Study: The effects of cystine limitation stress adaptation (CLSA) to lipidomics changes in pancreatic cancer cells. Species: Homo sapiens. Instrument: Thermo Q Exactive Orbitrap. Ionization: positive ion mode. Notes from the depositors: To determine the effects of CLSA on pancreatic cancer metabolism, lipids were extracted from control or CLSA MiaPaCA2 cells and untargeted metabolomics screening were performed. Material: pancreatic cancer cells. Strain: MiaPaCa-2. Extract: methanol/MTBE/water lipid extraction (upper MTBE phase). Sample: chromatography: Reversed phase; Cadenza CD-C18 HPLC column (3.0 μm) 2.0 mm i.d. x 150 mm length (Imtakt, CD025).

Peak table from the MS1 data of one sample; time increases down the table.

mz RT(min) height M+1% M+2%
364.269 24.18 7.2e5 - -
626.608 24.18 6.9e5 - -
660.629 24.18 6.6e5 - -
433.300 24.18 5.9e5 - -
320.170 24.18 4.3e5 - -
447.348 24.18 3.5e5 - -
212.212 24.18 3.4e5 - -
520.437 24.18 3.3e5 - -
578.390 24.18 3.2e5 - -
750.697 24.23 2.9e6 - -
596.598 24.23 2.2e6 - -
402.285 24.23 2.0e6 - -
390.249 24.23 1.7e6 - -
708.651 24.23 9.5e5 - -
488.322 24.23 4.8e5 - -
404.264 24.28 2.5e6 - -
420.259 24.28 1.9e6 - -
392.264 24.28 1.6e6 - -
227.248 24.28 1.2e6 - -
156.175 24.28 9.1e5 - -
316.212 24.28 8.7e5 - -
490.301 24.28 7.3e5 - -
336.238 24.28 7.0e5 - -
366.249 24.28 6.6e5 - -
416.265 24.28 6.2e5 - -
430.317 24.28 6.0e5 - -
380.264 24.28 5.8e5 - -
202.180 24.28 5.6e5 - -
153.091 24.28 5.4e5 - -
462.270 24.28 5.2e5 - -
289.165 24.28 5.1e5 - -
408.260 24.28 5.0e5 - -
414.285 24.28 4.4e5 - -
300.181 24.28 3.7e5 - -
352.197 24.28 3.7e5 - -
828.684 24.34 4.5e6 53 -
795.475 24.34 4.4e6 38 -
809.491 24.34 4.0e6 - -
823.507 24.34 3.4e6 40 -
986.751 24.34 3.0e6 67 -
322.186 24.34 2.7e6 15 -
981.279 24.34 2.3e6 - -
364.233 24.34 2.3e6 19 -
213.233 24.34 2.2e6 - -
434.275 24.34 2.0e6 - -
378.249 24.34 1.9e6 - -
360.238 24.34 1.8e6 - -
332.207 24.34 1.6e6 - -
306.191 24.34 1.6e6 - -
278.160 24.34 1.4e6 - -
733.755 24.34 1.3e6 - -
336.202 24.34 1.3e6 - -
318.228 24.34 1.2e6 - -
288.181 24.34 1.1e6 - -
745.622 24.34 1.0e6 - -
274.165 24.34 1.0e6 - -
308.207 24.34 9.7e5 - -
422.275 24.34 9.7e5 - -
322.222 24.34 9.4e5 - -
406.244 24.34 7.8e5 - -
266.160 24.34 7.6e5 - -
216.160 24.34 7.3e5 - -
199.217 24.34 7.0e5 - -
394.244 24.34 6.8e5 - -
388.233 24.34 5.9e5 - -
241.264 24.34 5.4e5 - -
330.191 24.34 5.3e5 - -
172.170 24.34 5.2e5 - -
344.207 24.34 5.1e5 - -
466.265 24.34 4.9e5 - -
376.197 24.34 4.9e5 - -
670.635 24.39 5.4e6 43 -
579.533 24.39 5.4e6 42 -
846.622 24.39 5.0e6 39 -
684.650 24.39 4.9e6 45 -
334.186 24.39 3.8e6 - -
362.217 24.39 3.0e6 - -
619.527 24.39 2.7e6 - -
318.191 24.39 2.7e6 20 -
313.273 24.39 2.4e6 - -
632.634 24.39 1.9e6 - -
383.331 24.39 1.7e6 - -
380.228 24.39 1.7e6 - -
290.160 24.39 1.5e6 - -
320.207 24.39 1.4e6 - -
392.228 24.39 1.4e6 - -
334.222 24.39 1.3e6 - -
452.249 24.39 1.0e6 - -
216.196 24.39 9.6e5 - -
386.254 24.39 9.4e5 - -
290.196 24.39 9.3e5 - -
348.202 24.39 9.3e5 - -
450.358 24.39 8.9e5 - -
341.304 24.39 8.4e5 - -
494.296 24.39 7.7e5 - -
379.216 24.39 7.5e5 - -
280.175 24.39 7.0e5 - -
402.249 24.39 6.7e5 - -
418.244 24.39 6.5e5 - -
235.169 24.39 6.5e5 - -
